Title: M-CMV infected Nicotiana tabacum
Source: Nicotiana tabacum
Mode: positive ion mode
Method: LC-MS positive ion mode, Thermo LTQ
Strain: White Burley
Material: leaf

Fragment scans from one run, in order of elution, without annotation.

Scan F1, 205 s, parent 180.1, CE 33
Mass	132.0	133.1	134.1	135.1	161.0	162.1	163.0
Relative intensity	92	431	330	75	76	132	999

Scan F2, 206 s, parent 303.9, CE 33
Mass	199.0	257.2	258.2	285.1	286.2	286.9
Relative intensity	250	92	152	219	300	999

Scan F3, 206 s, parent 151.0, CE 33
Mass	122.9	124.0	151.0
Relative intensity	999	155	272

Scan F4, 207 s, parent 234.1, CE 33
Mass	151.1	217.1
Relative intensity	43	999

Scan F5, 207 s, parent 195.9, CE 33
Mass	163.0	163.9	177.0	178.1
Relative intensity	162	999	57	44

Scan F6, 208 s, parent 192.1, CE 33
Mass	174.9
Relative intensity	999

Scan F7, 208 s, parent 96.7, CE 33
Mass	95.9	96.9
Relative intensity	999	937

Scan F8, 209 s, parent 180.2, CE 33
Mass	90.8	100.8	131.9	133.0	134.0	134.9	148.0	161.0	162.5	163.1
Relative intensity	211	55	103	630	662	123	63	94	442	999

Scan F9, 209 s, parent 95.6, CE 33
Mass	94.9	95.9
Relative intensity	576	999

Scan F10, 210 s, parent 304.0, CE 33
Mass	199.1	285.2	286.0	286.8
Relative intensity	224	55	88	999

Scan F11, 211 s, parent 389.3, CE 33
Mass	312.6	313.2	314.2	325.4	326.3	342.8	343.4	344.5	370.5	371.3	372.4
Relative intensity	116	999	330	419	290	74	112	94	75	769	469

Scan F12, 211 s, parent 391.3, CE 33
Mass	149.1	313.4	314.3	315.4	325.3	326.4	327.4	344.3	345.4	372.3	373.4
Relative intensity	51	383	758	139	68	425	101	191	44	999	234

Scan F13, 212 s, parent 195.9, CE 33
Mass	162.9	163.9	177.1	178.0	181.6
Relative intensity	157	999	56	52	50

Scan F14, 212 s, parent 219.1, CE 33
Mass	69.9	87.9	102.0	106.0	174.1	200.1	201.2
Relative intensity	58	222	178	208	54	999	151

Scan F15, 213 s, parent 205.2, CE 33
Mass	149.0	169.2	170.0	173.9	186.0	187.0	188.0
Relative intensity	121	135	253	43	445	999	71

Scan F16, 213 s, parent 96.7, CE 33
Mass	68.9	96.9
Relative intensity	8	999

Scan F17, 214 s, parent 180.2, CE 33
Mass	132.0	133.1	134.0	135.0	150.9	161.0	162.0	163.0
Relative intensity	99	550	676	146	40	70	137	999

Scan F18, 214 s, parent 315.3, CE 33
Mass	148.0	192.1	243.1	255.1	256.2	271.3	273.3	285.2	287.2	288.3	297.3	298.2	300.3	301.3
Relative intensity	56	336	71	216	99	74	352	67	319	61	150	90	999	191

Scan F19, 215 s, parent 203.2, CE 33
Mass	159.0	160.0	168.0	184.5	185.2	186.0
Relative intensity	999	334	76	133	474	84

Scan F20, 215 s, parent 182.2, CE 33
Mass	132.9	133.9	135.0	135.9
Relative intensity	440	999	488	102

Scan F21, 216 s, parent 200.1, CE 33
Mass	182.1	183.1
Relative intensity	999	52

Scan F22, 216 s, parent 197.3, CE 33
Mass	118.9	135.2	150.0	155.1	156.0	163.2	164.3	165.2	166.2	167.1	168.3	170.0	179.1	180.0
Relative intensity	69	142	96	81	69	999	858	93	207	73	252	111	171	522

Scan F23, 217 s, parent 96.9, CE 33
Mass	74.0	96.9
Relative intensity	10	999

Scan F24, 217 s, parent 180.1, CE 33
Mass	131.9	133.0	134.0	134.9
Relative intensity	101	768	999	173

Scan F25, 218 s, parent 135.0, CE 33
Mass	89.0	135.0
Relative intensity	46	999

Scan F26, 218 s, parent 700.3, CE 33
Mass	506.3	538.2
Relative intensity	143	999

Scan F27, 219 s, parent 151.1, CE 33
Mass	121.9	123.0	123.9	151.1
Relative intensity	180	999	142	320

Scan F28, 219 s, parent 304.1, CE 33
Mass	199.0	285.3	286.8
Relative intensity	192	61	999

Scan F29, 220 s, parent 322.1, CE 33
Mass	305.3
Relative intensity	999

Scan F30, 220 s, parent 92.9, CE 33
Mass	60.9	74.8	92.9
Relative intensity	405	17	999

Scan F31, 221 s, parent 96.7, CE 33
Mass	95.9	96.8
Relative intensity	999	848

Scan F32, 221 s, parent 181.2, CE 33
Mass	132.0	133.0	134.0	135.0	163.1
Relative intensity	72	661	999	301	101

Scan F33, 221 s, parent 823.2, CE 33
Mass	357.3	629.5	643.5	661.3	805.3
Relative intensity	40	178	458	999	53

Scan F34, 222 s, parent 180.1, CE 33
Mass	131.9	133.0	134.0	135.0	151.0	161.0	162.2	163.0
Relative intensity	179	912	999	207	41	66	89	376

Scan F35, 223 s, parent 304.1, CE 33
Mass	199.1	285.2	286.8
Relative intensity	183	72	999

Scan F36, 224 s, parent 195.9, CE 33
Mass	163.1	163.9	177.2
Relative intensity	256	999	54

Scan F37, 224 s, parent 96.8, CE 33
Mass	95.9	96.9
Relative intensity	962	999

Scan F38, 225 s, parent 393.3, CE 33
Mass	149.0	150.0	167.0	168.0	185.1	201.2	203.0	231.2	273.2	303.3	333.3	361.4	374.5	375.4
Relative intensity	865	468	359	207	531	391	999	779	572	293	375	222	248	252

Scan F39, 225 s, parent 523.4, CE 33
Mass	192.1	193.1	227.1	328.4	329.4	330.3	331.3	503.5	504.5	505.5	506.5
Relative intensity	115	58	46	57	999	246	74	171	371	263	63

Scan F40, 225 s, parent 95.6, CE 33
Mass	94.9	96.0
Relative intensity	580	999

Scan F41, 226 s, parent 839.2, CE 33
Mass	627.4	659.3	677.3	788.5	789.4	802.4	821.4
Relative intensity	45	381	47	47	81	61	999

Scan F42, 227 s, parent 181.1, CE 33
Mass	132.1	133.0	134.1	135.0	148.9	161.9	163.0
Relative intensity	80	665	999	188	45	44	216

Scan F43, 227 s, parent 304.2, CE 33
Mass	199.1	286.0	286.8
Relative intensity	182	43	999

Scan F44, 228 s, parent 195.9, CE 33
Mass	163.0	163.9	177.1	181.8
Relative intensity	178	999	45	44

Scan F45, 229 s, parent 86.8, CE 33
Mass	68.9	86.8
Relative intensity	16	999

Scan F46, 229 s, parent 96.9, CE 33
Mass	69.0	96.9
Relative intensity	5	999

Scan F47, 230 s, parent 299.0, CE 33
Mass	149.2	150.0
Relative intensity	88	999

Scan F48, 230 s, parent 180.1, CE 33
Mass	132.0	133.0	134.0	163.0
Relative intensity	44	223	178	999

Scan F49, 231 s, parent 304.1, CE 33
Mass	199.0	285.3	286.3	287.0
Relative intensity	211	74	193	999

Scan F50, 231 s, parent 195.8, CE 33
Mass	150.1	163.1	164.0	167.1	177.0	178.0	181.8
Relative intensity	121	209	999	49	50	42	42

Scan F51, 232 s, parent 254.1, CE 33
Mass	237.0
Relative intensity	999

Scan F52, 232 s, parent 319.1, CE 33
Mass	301.2	302.2
Relative intensity	999	429

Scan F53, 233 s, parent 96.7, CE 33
Mass	95.9	96.9
Relative intensity	999	882

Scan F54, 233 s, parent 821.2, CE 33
Mass	303.2	583.7	627.4	659.4	698.1	789.5
Relative intensity	50	47	420	999	44	42

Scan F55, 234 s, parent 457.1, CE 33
Mass	133.1	191.0	209.0	403.2	421.1	439.1
Relative intensity	66	472	175	49	292	999

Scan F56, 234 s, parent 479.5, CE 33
Mass	289.0	393.5	435.4	436.4
Relative intensity	120	86	999	224

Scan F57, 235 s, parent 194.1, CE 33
Mass	166.1	167.1
Relative intensity	999	101

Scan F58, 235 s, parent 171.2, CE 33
Mass	72.0	88.8	153.1
Relative intensity	121	999	43

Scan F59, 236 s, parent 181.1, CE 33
Mass	131.9	133.0	134.0	134.9	149.0	162.2	163.0
Relative intensity	55	673	999	190	60	59	307

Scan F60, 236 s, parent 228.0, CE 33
Mass	209.1	211.1
Relative intensity	101	999

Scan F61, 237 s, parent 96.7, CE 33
Mass	95.9	97.0
Relative intensity	999	760

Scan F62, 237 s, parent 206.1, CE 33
Mass	187.1	188.9
Relative intensity	46	999

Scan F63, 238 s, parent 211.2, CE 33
Mass	119.1	148.4	149.0	151.2	153.2	163.8	165.0	174.4	175.2	177.9	179.0	192.1	193.0	194.1
Relative intensity	75	70	999	85	69	90	109	57	74	358	207	370	839	190

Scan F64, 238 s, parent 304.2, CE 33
Mass	134.9	136.1	199.1	285.3	286.4	287.0
Relative intensity	63	48	255	131	364	999

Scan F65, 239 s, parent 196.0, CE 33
Mass	149.3	150.1	162.9	163.9
Relative intensity	57	999	106	542

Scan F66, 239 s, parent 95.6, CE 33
Mass	94.8	95.8
Relative intensity	657	999

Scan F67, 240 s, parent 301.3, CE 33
Mass	132.2	133.0	134.0	270.1	271.3
Relative intensity	40	999	819	58	84

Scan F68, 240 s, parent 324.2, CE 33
Mass	172.2	190.1	191.1	293.3	294.3	295.2
Relative intensity	65	485	91	97	999	236

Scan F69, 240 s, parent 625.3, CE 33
Mass	323.2	324.2	325.2
Relative intensity	258	999	52

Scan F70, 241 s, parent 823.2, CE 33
Mass	536.4	537.5	538.3	627.3	628.2	659.5	660.5	666.4	698.3	699.4	700.4	789.4	803.6	805.4
Relative intensity	618	356	633	325	169	608	247	192	999	396	314	185	231	259

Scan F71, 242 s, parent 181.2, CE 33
Mass	132.0	133.0	133.9	134.9	149.0	162.2	163.1
Relative intensity	61	697	999	251	63	54	299

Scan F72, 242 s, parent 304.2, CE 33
Mass	199.3	285.2	286.3	287.0
Relative intensity	187	67	223	999

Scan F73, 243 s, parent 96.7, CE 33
Mass	54.9	78.9	96.8
Relative intensity	2	6	999

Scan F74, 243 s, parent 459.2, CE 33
Mass	135.0	175.2	193.1	211.1	423.3	441.0
Relative intensity	140	263	397	999	171	117

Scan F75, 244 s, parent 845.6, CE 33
Mass	650.5	690.5	691.5	722.4	723.4	813.4	814.5
Relative intensity	42	184	73	186	61	999	359

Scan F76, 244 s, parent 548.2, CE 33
Mass	367.4	368.7	530.7	531.4
Relative intensity	116	67	500	999

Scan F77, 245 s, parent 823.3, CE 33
Mass	538.4	627.4	628.4	642.5	643.5	659.3	660.3	661.3	700.4	789.4	791.4	803.5	804.7	805.5
Relative intensity	350	322	318	151	131	820	999	312	119	100	259	195	374	349

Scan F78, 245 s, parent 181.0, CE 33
Mass	133.1	134.1	163.1
Relative intensity	120	152	999

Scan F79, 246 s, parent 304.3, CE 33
Mass	199.1	285.3	286.8
Relative intensity	183	53	999

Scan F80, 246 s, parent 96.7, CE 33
Mass	68.0	96.9
Relative intensity	9	999

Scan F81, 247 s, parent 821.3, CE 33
Mass	303.3	583.5	627.3	641.5	659.2	789.5	803.5
Relative intensity	63	50	427	312	999	40	267

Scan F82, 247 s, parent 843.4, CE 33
Mass	409.3	541.5	542.4	543.5	767.6	768.5	811.5	812.5
Relative intensity	155	440	536	128	127	41	999	226

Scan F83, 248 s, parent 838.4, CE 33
Mass	643.4	657.1	675.3	676.2	682.2	713.9	714.5	715.5	791.5	804.7	805.4	806.6	818.7	819.4
Relative intensity	189	77	300	80	67	116	999	123	86	92	824	111	85	332

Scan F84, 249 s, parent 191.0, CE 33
Mass	85.0	106.9	109.0	121.0	123.0	131.1	133.1	135.0	147.1	149.1	173.0
Relative intensity	52	75	148	236	54	44	74	97	144	95	999

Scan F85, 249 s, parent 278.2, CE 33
Mass	90.9	105.0	117.0	155.1	191.1	233.3	234.2
Relative intensity	147	140	174	105	102	999	159

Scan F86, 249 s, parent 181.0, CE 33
Mass	132.0	133.0	134.0	135.1	149.0	162.3	163.1
Relative intensity	66	681	999	177	51	81	548

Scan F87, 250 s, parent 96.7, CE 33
Mass	96.0	96.9
Relative intensity	481	999

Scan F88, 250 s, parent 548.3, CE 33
Mass	531.2
Relative intensity	999

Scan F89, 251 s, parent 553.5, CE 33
Mass	203.1	245.1	246.1	311.3	330.4	331.2	332.3	374.3	491.4	492.5	509.3	510.5	534.8	535.5
Relative intensity	115	999	61	70	67	469	136	104	106	49	276	144	47	65

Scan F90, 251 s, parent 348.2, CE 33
Mass	209.2	313.1	331.1
Relative intensity	94	101	999

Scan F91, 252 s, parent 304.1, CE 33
Mass	199.2	285.4	286.3	287.0
Relative intensity	244	49	154	999
